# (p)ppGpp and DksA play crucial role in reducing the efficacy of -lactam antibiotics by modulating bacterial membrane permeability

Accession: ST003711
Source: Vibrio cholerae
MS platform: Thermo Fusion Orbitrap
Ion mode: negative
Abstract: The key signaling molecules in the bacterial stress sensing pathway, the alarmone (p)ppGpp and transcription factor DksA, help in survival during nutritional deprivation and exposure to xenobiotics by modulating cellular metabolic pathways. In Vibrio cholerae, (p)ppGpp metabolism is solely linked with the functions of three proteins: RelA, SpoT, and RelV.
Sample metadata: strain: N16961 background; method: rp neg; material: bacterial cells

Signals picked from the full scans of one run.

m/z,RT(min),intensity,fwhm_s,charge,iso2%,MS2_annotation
377.162,10.57,5.8e4,7,-,-,
748.523,10.57,3.6e4,35,-,-,
279.164,10.60,6.7e4,11,1,-,
323.169,10.63,1.5e5,20,1,-,C18H27O3S-
321.174,10.63,7.1e4,7,-,-,
269.212,10.66,1.3e6,7,1,-,
762.439,10.66,7.5e4,7,1,-,
309.713,10.66,5.1e4,11,-,-,
312.635,10.66,5.1e4,11,-,-,
311.169,10.69,2.4e7,12,1,4,C17H27O3S-
481.257,10.69,1.1e6,7,1,4,LPG 16:1; C22H43O9P [M-H]-
275.169,10.69,3.2e5,9,1,5,C14H27O3S-
379.156,10.69,2.8e5,12,1,4,C18H28NaO5S-
353.200,10.72,1.4e6,7,1,3,
362.247,10.78,1.1e5,5,-,-,
393.278,10.78,4.7e4,7,-,-,
397.227,10.81,6.8e5,9,1,4,
742.540,10.81,7.2e4,50,1,-,
688.492,10.84,1.2e6,34,1,-,
421.227,10.84,9.4e5,9,1,4,
407.221,10.87,5.8e4,16,-,-,
754.464,10.87,5.4e4,14,1,-,
662.477,10.90,4.0e6,21,1,8,PE 30:0; C35H70NO8P [M-H]-
686.477,10.90,1.6e6,14,1,-,
452.278,10.90,3.3e5,7,1,-,LPE 16:0; C21H44NO7P [M-H]-
441.253,10.90,2.4e5,9,1,-,
730.464,10.90,1.5e5,25,1,10,C36H70NNaO10P-
485.279,10.96,8.3e4,9,1,-,
337.184,10.96,4.5e4,28,1,-,
293.179,10.99,8.3e6,9,1,4,
325.184,11.07,1.8e7,16,1,4,C18H29O3S-
452.278,11.07,4.0e6,7,1,3,
271.228,11.07,1.1e5,7,-,-,
520.266,11.07,8.4e4,7,1,-,
778.470,11.07,4.5e4,7,-,-,
403.307,11.10,6.2e4,7,-,-,
393.172,11.13,1.4e5,16,1,3,
134.894,11.13,4.3e4,34,-,-,
719.487,11.22,3.8e6,30,1,9,PG 32:1; C38H73O10P [M-H]-
478.294,11.22,3.1e6,7,1,4,LPE 18:1; C23H46NO7P [M-H]-
